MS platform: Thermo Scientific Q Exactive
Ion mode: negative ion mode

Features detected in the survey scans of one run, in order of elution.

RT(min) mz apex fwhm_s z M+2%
15.93 320.047 2.4e5 20 - -
15.94 78.959 4.8e5 37 - -
15.94 141.070 3.8e5 3 - -
15.94 221.030 8.1e4 30 - -
16.00 131.035 8.1e4 84 - -
16.00 78.959 5.2e5 3 - -
16.01 141.071 3.3e5 6 - -
16.01 612.147 1.5e5 68 - -
16.02 140.962 3.0e5 2 - -
16.03 611.144 5.9e5 64 - -
16.03 742.067 9.9e4 43 - -
16.05 155.065 1.1e5 39 - -
16.06 78.959 5.4e5 2 - -
16.07 141.071 2.6e5 3 - -
16.08 78.959 5.5e5 3 - -
16.11 140.962 2.0e5 3 - -
16.11 141.070 2.8e5 3 - -
16.13 426.022 6.5e5 82 - -
16.15 78.959 6.6e5 3 - -
16.16 146.046 1.0e5 158 - -
16.17 129.055 1.9e5 174 - -
16.17 140.962 2.3e5 6 - -
16.17 96.960 1.1e5 130 - -
16.18 263.475 1.6e5 79 - -
16.19 425.080 2.1e5 87 1 -
16.20 265.042 8.4e4 75 - -
16.20 236.952 4.7e5 16 - -
16.20 89.024 3.9e5 152 - -
16.21 506.991 2.1e5 48 - -
16.21 217.003 1.4e5 156 - -
16.21 136.891 1.2e5 17 - -
16.22 141.071 2.2e5 7 - -
16.23 134.894 3.6e5 18 - -
16.23 306.076 4.6e5 171 - -
16.23 140.964 2.2e5 3 - -
16.23 320.047 1.9e5 14 - -
16.23 202.026 1.7e5 102 - -
16.23 587.978 1.6e5 42 - -
16.23 195.905 1.5e5 16 - -
16.24 278.000 4.7e5 14 - -
16.24 423.029 9.6e4 80 - -
16.25 141.069 1.8e5 3 - -
16.25 98.972 1.5e5 19 - -
16.25 235.953 4.0e5 15 - -
16.28 203.023 2.4e5 139 - -
16.28 482.960 1.9e5 38 1 -
16.28 114.936 1.0e5 41 - -
16.28 293.486 8.6e4 34 - -
16.28 145.014 7.9e4 99 - -
16.29 442.016 1.1e5 40 - -
16.29 140.962 1.8e5 4 - -
16.31 115.003 2.7e5 97 - -
16.33 195.051 1.5e5 77 - -
16.33 92.975 1.3e5 163 - -
16.34 111.020 1.6e5 172 - -
16.34 136.024 8.4e4 68 - -
16.38 122.024 8.7e4 99 - -
16.39 98.024 2.2e5 152 - -
16.41 521.982 1.5e5 38 - -
16.41 101.024 2.3e5 175 1 -
16.41 72.993 7.9e4 163 - -
16.42 166.014 1.7e5 99 - -
16.43 337.040 1.3e5 23 - -
16.44 190.936 2.3e5 2 - -
16.44 191.106 1.4e5 3 - -
16.44 141.072 1.0e5 3 - -
16.44 140.963 1.6e5 11 - -
16.46 193.026 8.4e4 40 - -
16.48 191.103 2.3e5 12 - -
16.48 96.999 9.1e4 13 - -
16.49 103.040 9.3e4 164 - -
16.50 194.029 1.9e5 50 - -
16.50 129.019 1.5e5 56 - -
16.53 190.935 2.5e5 13 - -
16.53 96.939 8.7e4 10 - -
16.53 87.009 2.0e5 76 - -
16.54 141.071 1.4e5 2 - -
16.55 141.069 1.3e5 2 - -
16.55 112.012 9.9e4 40 - -
16.57 178.972 3.8e5 66 - -
16.58 173.009 2.2e5 56 - -
16.59 141.071 1.4e5 3 - -
16.59 260.975 9.4e4 65 - -
16.59 97.000 9.3e4 2 - -
16.60 294.993 1.8e5 52 - -
16.61 147.030 1.3e5 55 - -
16.61 190.933 2.1e5 1 - -
16.61 191.102 1.9e5 2 1 -
16.61 140.962 1.2e5 3 - -
16.62 140.964 1.4e5 7 - -
16.63 85.029 1.2e5 57 - -
16.68 191.103 2.1e5 7 - -
16.68 141.070 1.3e5 6 - -
16.70 190.934 2.1e5 5 - -
16.70 140.962 1.3e5 5 - -
16.70 96.938 9.7e4 5 - -
16.74 141.071 1.1e5 4 - -
16.75 131.035 9.3e4 3 - -
16.76 190.935 2.0e5 4 - -
16.76 140.963 1.3e5 4 - -
16.76 96.939 9.4e4 4 - -
16.76 155.065 8.8e4 33 - -
16.77 141.070 1.3e5 6 - -
16.82 190.937 1.6e5 3 - -
16.82 140.964 1.1e5 3 - -
16.83 131.035 9.6e4 6 - -
16.84 190.934 1.6e5 3 - -
16.84 140.962 1.2e5 7 - -
16.88 132.086 2.2e5 48 - -
16.90 191.103 1.7e5 5 - -
16.90 213.085 1.2e5 36 - -
16.95 190.936 1.6e5 11 - -
16.95 140.964 1.1e5 11 - -
16.95 131.035 9.7e4 6 - -
16.95 96.939 8.6e4 12 - -
17.00 131.035 1.0e5 5 - -
17.01 156.005 1.0e5 156 - -
17.05 131.035 8.5e4 5 - -
17.05 191.104 1.5e5 9 1 -
17.06 195.905 1.6e5 45 - -
17.06 141.071 1.1e5 8 - -
17.06 97.000 8.2e4 7 - -
17.10 237.950 8.1e4 74 - -
17.11 236.952 4.3e5 84 1 -
17.12 272.883 1.1e5 40 - -
17.12 143.071 1.1e5 173 - -
17.14 356.171 1.1e5 83 1 -
17.14 190.933 1.3e5 2 - -
17.14 191.102 1.1e5 3 - -
17.14 140.962 9.2e4 2 - -
17.14 141.069 7.9e4 2 - -
17.20 313.931 2.2e5 73 - -
17.21 131.035 8.8e4 8 - -
17.23 247.989 2.1e5 73 - -
17.23 141.070 9.3e4 7 - -
17.26 131.035 8.8e4 3 - -
17.27 140.963 9.5e4 6 - -
17.28 122.033 1.5e5 172 - -
17.35 141.071 9.5e4 6 - -
17.37 145.041 1.5e5 4 - -
17.38 154.947 2.4e5 44 - -
17.41 156.001 2.2e5 176 - -
17.41 145.153 1.5e5 2 - -
17.42 173.104 5.0e5 35 - -
17.42 145.043 1.7e5 5 - -
17.42 140.964 8.8e4 8 - -
17.42 320.047 2.4e5 68 - -
17.43 241.086 1.4e5 36 - -
17.46 227.101 2.8e5 34 - -
17.46 156.998 1.6e5 121 - -
17.46 232.979 1.1e5 72 - -
17.46 190.936 8.2e4 11 - -
17.47 278.000 7.4e5 75 - -
17.47 136.991 1.3e5 180 - -
17.50 227.005 1.0e5 85 - -
17.51 319.063 8.2e4 38 - -
17.51 196.994 2.6e5 66 - -
17.51 265.057 1.9e5 41 - -
17.51 146.095 1.0e5 33 - -
17.52 172.957 5.3e5 74 - -
17.52 145.154 1.8e5 3 - -
17.53 145.043 1.7e5 4 - -
17.56 140.964 8.7e4 6 - -
17.57 243.075 8.9e4 40 - -
17.57 138.019 4.8e5 160 - -
17.57 154.947 2.4e5 25 - -
17.57 171.102 1.2e5 152 - -
17.58 76.970 2.3e5 153 - -
17.58 145.153 1.6e5 5 - -
17.59 141.070 9.0e4 7 - -
17.59 191.103 8.6e4 6 - -
17.65 95.980 1.3e5 168 - -
17.66 141.070 8.8e4 6 - -
17.66 97.000 7.9e4 4 - -
17.68 145.042 1.3e5 2 - -
17.68 96.939 7.9e4 3 - -
17.78 145.041 1.1e5 8 - -
17.83 200.023 1.0e5 77 - -
17.85 198.983 1.4e5 84 - -
17.85 141.070 8.0e4 6 - -
17.86 191.106 1.4e5 5 - -
17.86 145.155 8.1e4 9 - -
17.86 97.001 8.0e4 8 - -
17.87 190.936 1.8e5 6 - -
17.87 96.939 9.0e4 6 - -
17.87 140.964 7.9e4 8 - -
17.92 216.928 1.7e5 91 - -
17.93 97.000 9.1e4 4 - -
17.93 191.103 1.9e5 3 1 -
17.93 176.936 1.2e5 30 - -
17.93 254.913 1.0e5 15 - -
17.93 252.924 9.2e4 20 - -
17.94 174.946 5.2e5 85 - -
17.95 194.946 2.8e5 42 - -
17.95 190.934 1.9e5 2 1 -
17.95 96.938 9.2e4 5 - -
